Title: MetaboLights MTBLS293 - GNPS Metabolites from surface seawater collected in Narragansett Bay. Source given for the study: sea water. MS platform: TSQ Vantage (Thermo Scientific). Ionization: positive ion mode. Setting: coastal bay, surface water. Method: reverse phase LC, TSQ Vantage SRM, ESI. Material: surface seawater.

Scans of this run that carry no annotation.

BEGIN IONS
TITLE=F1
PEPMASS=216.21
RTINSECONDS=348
204.0942 3
200.9163 3
198.9996 62
198.2218 17
196.0425 2
191.9629 3
188.0099 11
186.1695 6
184.2012 8
180.9303 2
174.8658 100
173.9008 21
169.9782 39
160.1742 12
159.0125 4
157.9940 5
157.0142 10
147.1321 2
121.8804 2
111.1200 2
109.9477 4
96.0254 2
END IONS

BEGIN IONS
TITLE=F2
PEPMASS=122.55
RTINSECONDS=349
112.1421 5
105.9818 56
105.0589 100
103.9880 49
101.9549 11
99.9728 5
96.0673 16
95.1126 33
93.9326 68
90.0833 2
82.0712 8
80.9068 9
56.9514 5
END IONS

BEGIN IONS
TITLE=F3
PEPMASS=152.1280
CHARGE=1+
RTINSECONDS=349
136.0209 100
134.9076 30
130.0507 2
125.9665 7
125.0040 27
111.9225 23
111.0719 5
108.8963 5
107.0664 6
97.0475 1
94.9253 1
93.0659 3
83.0380 2
68.8789 2
END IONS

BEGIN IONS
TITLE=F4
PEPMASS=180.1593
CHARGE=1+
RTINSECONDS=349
166.0346 3
163.9685 9
163.0768 36
157.8581 2
154.0780 11
152.0997 2
151.1196 1
150.1217 1
148.9978 1
139.8295 100
139.0372 5
138.0961 1
136.9923 2
135.0486 8
125.1002 3
124.0587 3
123.0671 5
122.0590 2
121.0161 3
114.0194 1
113.0873 2
106.9483 1
98.9090 6
97.9465 1
94.9142 1
END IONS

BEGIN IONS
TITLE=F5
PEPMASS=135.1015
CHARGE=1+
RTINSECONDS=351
118.0149 94
116.8812 2
95.0442 2
93.0793 1
89.8999 100
88.8873 58
73.9289 52
72.9380 29
END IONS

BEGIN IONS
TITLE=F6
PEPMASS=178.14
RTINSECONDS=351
170.0723 2
169.1425 5
164.0355 5
161.1742 5
160.0978 20
157.9271 43
150.0921 7
149.0168 5
141.9597 3
137.0215 15
135.9197 3
133.1601 3
131.9713 26
122.1595 7
118.9860 9
118.0488 1
115.9219 56
111.0302 2
98.0011 3
87.9286 100
END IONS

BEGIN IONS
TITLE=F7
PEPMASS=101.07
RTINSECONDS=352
82.9070 100
57.9698 7
55.0164 6
END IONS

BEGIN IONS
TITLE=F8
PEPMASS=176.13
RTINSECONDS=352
166.9463 100
161.9632 4
160.9227 2
159.0683 21
158.1557 45
154.9525 60
149.1329 5
147.8610 6
146.0229 77
141.0931 5
134.8488 13
134.1465 3
132.1597 2
131.0912 10
130.0552 24
128.8274 1
124.9927 7
122.9816 3
122.0048 2
117.8675 6
115.9521 1
113.9912 5
103.9942 5
96.1147 1
88.9032 9
86.9992 2
86.1036 8
77.9523 1
69.9541 3
END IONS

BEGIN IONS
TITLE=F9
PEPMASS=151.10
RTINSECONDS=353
135.1249 3
133.9919 3
133.0889 61
130.0788 48
128.0414 2
122.9990 24
122.0830 19
110.9082 3
109.8681 100
106.8852 22
104.9957 2
88.9680 69
63.0331 3
END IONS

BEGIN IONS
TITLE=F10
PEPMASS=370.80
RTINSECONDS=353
362.1922 9
355.0045 19
353.9307 20
352.9538 23
352.4169 21
351.8839 64
340.0525 5
334.8388 19
329.9488 11
329.1405 44
328.0299 38
326.8700 12
326.0884 25
325.1197 100
314.9767 13
313.1177 5
299.0833 2
298.0309 13
294.1532 18
280.9492 11
259.0855 11
257.9357 16
252.9005 16
245.1648 13
235.0000 2
215.9762 17
211.1667 1
208.9167 3
203.2518 10
176.1667 2
128.9497 27
END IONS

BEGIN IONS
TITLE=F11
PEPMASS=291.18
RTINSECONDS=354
281.8292 3
272.9737 23
264.3198 2
263.0853 6
262.1139 1
252.8207 4
249.9701 4
248.9557 21
247.1674 6
245.0052 2
231.2812 3
218.8069 4
173.1990 6
157.0833 100
154.1289 5
END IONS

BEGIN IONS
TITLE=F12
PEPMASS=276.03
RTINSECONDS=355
260.0355 5
258.8962 37
258.1047 20
257.1148 4
249.1307 8
245.1699 10
242.9711 8
240.0347 2
234.8139 100
233.9324 9
231.0322 14
230.0376 9
214.8738 7
214.1989 4
204.8925 3
193.2394 11
191.0283 3
176.1978 6
171.1667 2
161.2100 14
148.8621 2
145.1121 4
141.8674 2
136.9128 6
125.0753 7
83.9415 4
END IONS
